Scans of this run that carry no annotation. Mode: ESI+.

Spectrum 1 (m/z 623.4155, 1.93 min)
(623.4125 100)
(621.4125 3)
(588.4700 3)
(567.2245 5)
(563.3572 3)
(563.3174 6)
(563.2744 15)
(522.3491 14)
(507.2866 3)
(507.2494 12)
(504.1952 3)
(492.3378 8)
(448.1725 3)
(343.2012 9)
(343.1869 13)
(185.0818 5)
(184.0745 24)
(104.1067 9)

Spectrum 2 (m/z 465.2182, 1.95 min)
(465.2229 14)
(433.1421 8)
(409.1283 7)
(409.1117 12)
(331.1470 53)
(313.1311 15)
(259.0175 12)
(259.0017 6)
(237.1632 29)
(235.1495 100)
(225.0648 6)
(223.1464 12)
(222.1408 4)
(220.1247 39)
(213.0575 5)
(208.1168 7)
(197.0705 15)
(119.0875 7)

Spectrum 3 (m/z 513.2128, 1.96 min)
(513.2139 25)
(459.3729 2)
(457.1528 100)
(186.0828 2)
(185.0755 3)
(184.0735 5)

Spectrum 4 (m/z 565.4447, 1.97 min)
(548.4415 32)
(548.2838 100)
(548.2690 94)
(530.4332 44)
(530.4197 32)
(509.2086 31)
(505.3099 43)
(479.2575 36)
(436.1642 38)
(433.3267 23)
(414.2041 39)
(400.1986 22)
(341.2534 66)
(340.2474 25)
(279.1280 29)
(236.1483 21)
(133.0694 51)
(119.0897 46)

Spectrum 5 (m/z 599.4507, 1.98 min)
(599.4543 100)
(581.3848 4)
(526.3004 9)
(526.2817 4)
(512.3633 6)
(492.3502 3)
(470.2383 10)
(453.1822 3)
(435.1698 3)
(364.1871 5)
(346.1747 5)
(337.2042 20)
(319.1950 74)
(219.1759 7)
(184.0733 4)
(179.1067 3)
(163.1118 3)
(104.1064 4)

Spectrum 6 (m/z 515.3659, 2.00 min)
(515.3686 100)
(459.1761 10)
(459.1535 19)
(459.1187 4)
(458.1606 12)
(456.3177 7)
(456.2862 38)
(441.2025 5)
(412.2706 10)
(332.2950 3)
(327.2870 9)
(265.1798 4)
(247.1671 4)
(237.1415 5)
(184.0729 9)
(160.0178 3)
(104.1090 8)
(86.0962 4)

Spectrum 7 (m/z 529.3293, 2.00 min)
(529.3312 100)
(499.7999 3)
(499.7891 5)
(492.3474 17)
(492.2598 3)
(489.2241 3)
(473.1286 40)
(470.3025 5)
(470.2596 2)
(445.2104 6)
(433.2054 8)
(381.1570 2)
(327.2904 8)
(316.9492 4)
(240.1025 3)
(184.0693 3)
(162.9490 5)
(104.1070 8)

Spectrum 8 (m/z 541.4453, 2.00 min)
(524.4279 27)
(524.2642 11)
(523.4444 15)
(506.4337 100)
(505.4258 59)
(488.4242 14)
(483.3697 28)
(481.2087 17)
(481.1826 37)
(481.1486 7)
(470.4029 20)
(435.1737 5)
(393.1762 9)
(393.1565 31)
(279.2477 5)
(229.1470 7)
(219.1739 28)
(184.0741 4)

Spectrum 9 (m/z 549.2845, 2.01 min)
(532.3024 17)
(532.2776 64)
(532.2643 11)
(531.3745 22)
(490.2360 66)
(489.2267 16)
(435.1772 16)
(435.1643 10)
(398.2184 15)
(398.2021 30)
(264.1306 16)
(184.0738 86)
(133.0690 9)
(120.0902 22)
(119.0842 45)
(104.1109 21)
(104.1029 13)
(59.0626 100)

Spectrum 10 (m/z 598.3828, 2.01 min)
(598.3815 100)
(581.1694 4)
(580.3810 3)
(546.3168 8)
(538.3474 5)
(511.3641 29)
(510.3572 5)
(478.1874 3)
(317.1795 3)
(184.0719 20)
(104.1089 6)

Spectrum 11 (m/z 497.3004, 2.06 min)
(497.2950 29)
(479.3328 40)
(478.3303 3)
(459.2028 3)
(441.1761 51)
(377.0577 3)
(332.9291 5)
(319.1928 5)
(283.1740 4)
(256.9673 7)
(185.0754 25)
(184.0747 100)
(133.0859 3)
(125.0002 6)
(105.1103 3)
(104.1081 17)
(86.0985 4)
(59.0630 27)

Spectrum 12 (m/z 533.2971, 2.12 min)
(474.2973 4)
(474.2577 34)
(447.3109 6)
(399.2029 7)
(328.2982 4)
(309.1165 7)
(244.1022 3)
(237.1604 8)
(236.1514 21)
(235.1517 3)
(134.0675 14)
(133.0655 16)
(121.0923 15)
(120.0906 29)
(119.0861 100)
(118.0757 4)
(116.0612 5)
(59.0631 3)

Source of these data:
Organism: Homo sapiens
Run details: clinical group: control; material: plasma
Data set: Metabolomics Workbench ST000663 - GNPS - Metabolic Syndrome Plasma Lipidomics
